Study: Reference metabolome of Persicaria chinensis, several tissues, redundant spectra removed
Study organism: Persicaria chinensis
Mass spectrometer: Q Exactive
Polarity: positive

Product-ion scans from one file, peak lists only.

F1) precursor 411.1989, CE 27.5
70.066/1% 185.044/1%
203.053/1% 411.199/100%

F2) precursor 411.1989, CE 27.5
70.066/1% 185.044/1%
203.053/1% 411.199/100%

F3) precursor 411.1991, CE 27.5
69.034/1% 249.146/3%
411.199/100%

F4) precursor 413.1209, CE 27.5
60.886/10% 70.066/16%
72.082/15% 73.052/10%
95.061/28% 121.065/11%
123.045/21% 139.039/19%
141.066/24% 153.019/10%
413.120/100%

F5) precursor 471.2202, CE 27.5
86.097/1% 243.057/1%
285.064/1% 309.167/2%
471.220/100%

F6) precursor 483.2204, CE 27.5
81.070/1% 93.070/1%
151.039/1% 153.018/1%
309.036/1% 321.166/2%
483.220/100%

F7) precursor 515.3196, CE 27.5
131.100/1% 310.171/2%
372.826/2% 515.319/100%

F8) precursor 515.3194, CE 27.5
67.055/1% 79.055/1%
81.071/2% 91.055/1%
93.071/1% 95.086/1%
107.086/1% 203.054/1%
416.408/1% 451.993/1%
515.319/100%

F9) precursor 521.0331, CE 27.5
79.103/20% 121.065/52%
328.019/23% 521.031/100%

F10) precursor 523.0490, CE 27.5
51.025/30% 70.066/31%
88.113/76% 121.065/34%
153.018/55% 220.939/34%
226.988/42% 244.958/33%
447.751/34% 477.946/31%
523.052/100%

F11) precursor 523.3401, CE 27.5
57.071/91% 67.055/100%
69.070/48% 71.086/87%
79.055/69% 81.034/54%
81.071/81% 83.086/55%
91.055/38% 93.070/52%
95.086/45% 102.899/36%
193.124/64% 195.859/36%
211.133/59% 280.733/39%
505.388/43% 523.337/75%

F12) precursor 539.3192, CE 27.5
73.048/1% 81.071/1%
167.056/1% 539.319/100%

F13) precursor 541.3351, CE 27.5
57.071/1% 67.055/1%
70.066/1% 71.086/1%
79.055/1% 88.076/1%
95.086/1% 102.092/1%
105.070/1% 203.053/1%
256.264/2% 257.267/1%
259.078/1% 283.262/1%
311.295/1% 312.296/1%
541.334/100%

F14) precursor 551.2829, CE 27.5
149.024/1% 184.073/1%
389.230/3% 551.283/100%

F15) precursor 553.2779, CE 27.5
95.086/3% 317.181/3%
513.773/3% 553.278/100%

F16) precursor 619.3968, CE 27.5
57.071/27% 67.055/21%
69.071/25% 71.086/21%
79.055/17% 81.034/22%
81.071/36% 83.086/16%
87.045/32% 91.055/20%
95.086/36% 107.086/16%
267.160/24% 313.274/23%
314.277/24% 505.386/18%
506.397/25% 619.393/100%

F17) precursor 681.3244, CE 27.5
67.055/2% 69.071/1%
81.071/1% 91.055/1%
93.071/1% 95.086/1%
105.071/1% 107.086/1%
109.066/1% 109.102/1%
119.086/1% 123.081/1%
133.101/1% 221.154/1%
269.106/1% 469.182/2%
487.187/1% 681.324/100%

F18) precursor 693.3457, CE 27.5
55.890/1% 63.915/1%
67.055/1% 79.055/1%
81.070/2% 86.897/1%
93.071/2% 105.071/1%
109.065/1% 193.050/1%
256.263/1% 693.345/100%

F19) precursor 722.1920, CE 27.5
71.086/22% 88.113/100%

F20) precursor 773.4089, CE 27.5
55.055/4% 67.055/10%
69.071/5% 73.029/5%
79.055/11% 81.034/3%
81.071/8% 85.029/4%
91.055/4% 93.071/5%
97.029/6% 105.070/5%
107.086/7% 184.074/5%
243.085/5% 465.213/6%
497.916/4% 773.407/100%

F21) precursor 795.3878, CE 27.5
67.055/2% 69.035/2%
81.071/2% 85.029/2%
91.055/2% 93.071/1%
97.029/2% 101.024/1%
159.921/1% 184.074/2%
301.088/2% 349.172/2%
469.208/2% 485.176/2%
667.331/2% 709.344/2%
777.404/2% 795.399/100%

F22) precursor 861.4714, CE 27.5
61.029/1% 67.055/2%
73.029/1% 79.055/1%
93.070/2% 97.029/2%
152.124/1% 184.074/2%
185.044/2% 301.090/2%
311.745/1% 385.184/2%
519.294/4% 555.122/1%
578.311/2% 591.315/2%
662.401/1% 861.480/100%

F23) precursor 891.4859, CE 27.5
67.055/1% 79.055/1%
81.071/1% 91.055/1%
93.070/1% 105.070/1%
107.086/1% 109.102/1%
567.257/1% 581.274/1%
891.486/100%

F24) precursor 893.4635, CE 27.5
222.762/3% 265.819/3%
292.203/3% 349.168/5%
893.467/100%

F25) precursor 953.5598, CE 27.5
79.055/1% 91.040/1%
93.071/1% 95.086/1%
107.086/1% 132.161/1%
173.914/1% 256.248/1%
321.380/1% 335.260/2%
348.947/1% 454.784/1%
545.601/1% 610.564/1%
797.713/1% 827.137/1%
883.783/1% 953.560/100%

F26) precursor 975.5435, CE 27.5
221.826/1% 599.998/1%
697.321/2% 975.544/100%

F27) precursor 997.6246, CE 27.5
86.097/29% 125.000/20%
184.073/100% 520.340/17%
